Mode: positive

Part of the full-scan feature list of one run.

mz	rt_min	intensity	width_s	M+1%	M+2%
149.020	10.15	4.5e1	5	-	-
112.518	10.15	2.7e1	7	-	-
476.280	10.16	5.0e1	4	-	-
376.300	10.16	3.8e1	18	-	-
245.879	10.17	3.2e1	9	-	-
162.989	10.17	3.0e1	15	-	-
367.143	10.17	2.6e1	10	38	-
313.902	10.17	2.9e1	27	-	-
108.515	10.17	2.7e1	28	-	-
124.962	10.17	2.3e1	16	-	-
187.922	10.18	2.5e1	5	-	-
476.270	10.19	4.4e1	8	-	-
116.967	10.19	2.5e1	7	-	-
141.956	10.20	3.9e1	16	-	-
297.080	10.20	3.6e1	11	28	-
100.958	10.23	4.3e1	16	-	-
346.294	10.24	4.6e1	6	-	-
113.016	10.24	2.6e1	10	-	-
243.881	10.26	6.6e1	16	-	-
137.965	10.26	5.4e1	117	-	-
141.984	10.26	3.1e1	3	-	-
338.234	10.27	3.8e1	9	-	-
390.321	10.27	2.3e1	10	-	-
213.149	10.28	6.6e1	5	-	-
297.245	10.28	3.9e1	5	-	-
181.121	10.29	6.8e1	26	-	-
114.957	10.30	3.2e1	16	-	-
191.180	10.31	5.4e1	8	-	-
125.966	10.31	3.9e1	19	-	-
213.147	10.32	7.5e1	27	22	-
316.316	10.32	5.5e1	6	-	-
297.077	10.32	3.1e1	6	-	-
140.952	10.33	5.7e1	24	-	-
245.882	10.34	3.7e1	5	-	-
181.925	10.34	2.2e1	5	-	-
140.992	10.34	1.0e2	6	-	-
158.965	10.34	3.9e1	9	-	-
349.132	10.34	3.1e1	8	-	-
297.084	10.35	3.4e1	9	-	-
158.960	10.35	3.3e1	8	-	-
415.208	10.35	2.7e1	8	-	-
174.956	10.35	2.6e1	15	-	-
349.126	10.36	2.5e1	5	-	-
382.260	10.36	2.3e1	6	-	-
293.208	10.37	6.6e1	25	-	-
135.118	10.37	4.1e1	5	-	-
100.957	10.37	3.7e1	3	-	-
359.238	10.38	2.8e1	6	-	-
376.305	10.38	2.5e1	5	-	-
142.989	10.39	4.9e1	13	-	-
353.205	10.39	3.3e1	4	-	-
153.130	10.39	2.2e1	8	-	-
124.959	10.40	2.2e1	4	-	-
476.270	10.41	7.4e1	6	-	-
476.273	10.42	6.3e1	19	-	-
100.959	10.42	3.2e1	5	-	-
188.964	10.42	2.7e1	5	-	-
316.318	10.43	7.4e1	32	-	-
113.964	10.43	4.5e1	41	-	-
245.876	10.44	3.9e1	4	-	-
135.970	10.44	2.3e1	3	-	-
156.987	10.48	2.4e1	4	-	-
124.962	10.48	2.2e1	11	-	-
391.291	10.49	2.7e1	11	-	-
223.986	10.50	2.3e1	11	-	-
158.961	10.50	3.9e1	6	-	-
111.519	10.51	6.3e1	8	-	-
113.015	10.51	4.2e1	6	-	-
354.279	10.51	3.6e1	17	-	-
114.958	10.52	3.4e1	32	-	-
112.516	10.52	3.3e1	6	-	-
135.928	10.54	2.3e1	7	-	-
181.123	10.55	5.6e1	4	-	-
125.965	10.55	4.5e1	47	-	-
142.990	10.55	4.3e1	7	-	-
153.958	10.55	2.5e1	11	-	-
178.990	10.55	4.2e1	26	-	-
349.128	10.58	2.7e1	13	-	-
154.967	10.60	5.0e1	32	-	-
245.882	10.60	3.7e1	10	-	-
106.907	10.61	3.1e1	31	-	-
100.955	10.61	3.0e1	2	-	-
174.957	10.61	2.6e1	26	-	-
178.992	10.61	3.3e1	3	-	-
135.971	10.61	2.7e1	7	-	-
119.958	10.61	2.6e1	15	-	-
284.911	10.61	2.5e1	4	-	-
133.931	10.62	3.4e1	57	-	-
391.283	10.62	2.3e1	7	-	-
243.882	10.64	8.4e1	23	22	-
186.980	10.65	7.4e1	25	-	-
297.080	10.66	3.6e1	11	-	-
187.920	10.66	2.7e1	6	-	-
133.976	10.68	5.5e1	7	-	-
141.956	10.68	3.2e1	16	-	-
116.961	10.69	3.1e1	7	-	-
158.961	10.69	2.8e1	3	-	-
124.961	10.70	2.6e1	16	-	-
147.935	10.71	8.7e1	9	-	-
113.965	10.72	3.6e1	15	-	-
245.879	10.73	4.7e1	15	-	-
293.205	10.73	4.3e1	7	-	-
156.990	10.73	2.5e1	16	-	-
187.924	10.76	2.8e1	6	-	-
397.380	10.77	3.1e1	6	-	-
140.951	10.78	5.2e1	20	-	-
391.276	10.78	3.2e1	8	-	-
316.319	10.82	2.5e1	7	-	-
178.988	10.83	3.0e1	4	-	-
153.959	10.83	2.3e1	11	-	-
141.982	10.83	3.6e1	3	-	-
140.994	10.84	8.9e1	26	-	-
113.015	10.84	3.2e1	3	-	-
140.957	10.85	7.1e1	4	-	-
135.971	10.86	2.9e1	8	-	-
158.961	10.88	2.9e1	8	-	-
518.324	10.88	5.8e1	3	28	-
100.958	10.88	3.9e1	18	-	-
284.904	10.89	2.7e1	15	-	-
178.993	10.90	2.6e1	4	-	-
297.083	10.91	3.0e1	5	-	-
102.128	10.91	2.7e1	44	-	-
141.959	10.92	4.0e1	6	-	-
135.926	10.92	2.9e1	3	-	-
478.288	10.93	9.3e1	12	-	-
456.671	10.94	3.5e1	3	-	-
119.960	10.94	2.8e1	9	-	-
124.964	10.94	2.4e1	5	-	-
313.901	10.95	2.6e1	14	-	-
133.932	10.96	2.5e1	7	-	-
185.921	10.96	2.4e1	5	-	-
244.885	10.96	2.3e1	8	-	-
108.904	10.98	2.3e1	4	-	-
135.928	10.99	2.5e1	4	-	-
391.282	11.00	2.8e1	11	-	-
398.386	11.00	2.3e1	5	-	-
114.960	11.02	3.2e1	5	-	-
178.991	11.03	2.9e1	6	-	-
223.985	11.03	2.3e1	15	-	-
186.981	11.04	6.8e1	13	-	-
245.879	11.04	4.7e1	12	-	-
156.990	11.04	3.1e1	9	-	-
479.296	11.04	2.6e1	4	-	-
133.975	11.05	5.1e1	35	-	-
113.964	11.05	4.8e1	8	-	-
108.906	11.05	2.8e1	11	-	-
140.994	11.08	9.1e1	16	-	-
140.949	11.08	5.0e1	5	-	-
353.266	11.08	2.9e1	14	-	-
457.168	11.08	2.3e1	5	-	-
397.377	11.09	6.5e1	4	-	-
112.517	11.09	4.4e1	4	-	-
456.675	11.09	3.7e1	5	-	-
135.971	11.09	3.0e1	26	-	-
313.897	11.09	2.4e1	8	-	-
142.988	11.10	3.9e1	6	-	-
391.274	11.10	3.0e1	9	-	-
100.957	11.10	2.9e1	6	-	-
187.923	11.10	2.8e1	4	-	-
158.963	11.10	2.5e1	5	-	-
176.954	11.11	2.3e1	8	-	-
178.992	11.14	2.7e1	4	-	-
133.934	11.15	2.8e1	7	-	-
141.954	11.16	2.7e1	6	-	-
284.910	11.16	3.2e1	4	-	-
100.961	11.16	3.2e1	4	-	-
144.976	11.16	2.3e1	9	-	-
479.294	11.17	4.8e1	12	-	-
103.963	11.17	2.4e1	11	-	-
140.952	11.18	5.8e1	8	-	-
141.983	11.19	3.7e1	10	-	-
156.989	11.20	2.5e1	9	-	-
153.960	11.20	2.5e1	10	-	-
521.340	11.21	8.6e1	19	16	-
149.932	11.21	9.5e1	144	-	-
102.128	11.22	2.5e1	14	-	-
133.932	11.23	3.1e1	30	-	-
112.515	11.24	3.4e1	11	-	-
124.963	11.24	2.5e1	14	-	-
398.380	11.25	3.2e1	10	-	-
119.962	11.25	2.3e1	4	-	-
114.959	11.27	3.3e1	5	-	-
178.989	11.27	2.7e1	16	-	-
154.966	11.28	6.0e1	58	-	-
241.884	11.28	2.6e1	8	-	-
177.054	11.29	6.8e1	70	-	-
297.081	11.29	2.8e1	10	-	-
456.682	11.29	2.3e1	6	-	-
119.959	11.31	2.6e1	24	-	-
407.254	11.31	2.2e1	15	-	-
176.955	11.31	2.2e1	9	-	-
398.385	11.32	3.2e1	9	-	-
186.979	11.32	7.6e1	28	-	-
479.289	11.32	3.8e1	4	-	-
174.957	11.32	3.0e1	15	-	-
141.983	11.33	3.4e1	10	-	-
353.265	11.33	2.9e1	9	-	-
391.283	11.33	2.5e1	3	-	-
147.935	11.34	9.0e1	4	-	-
116.967	11.34	3.0e1	4	-	-
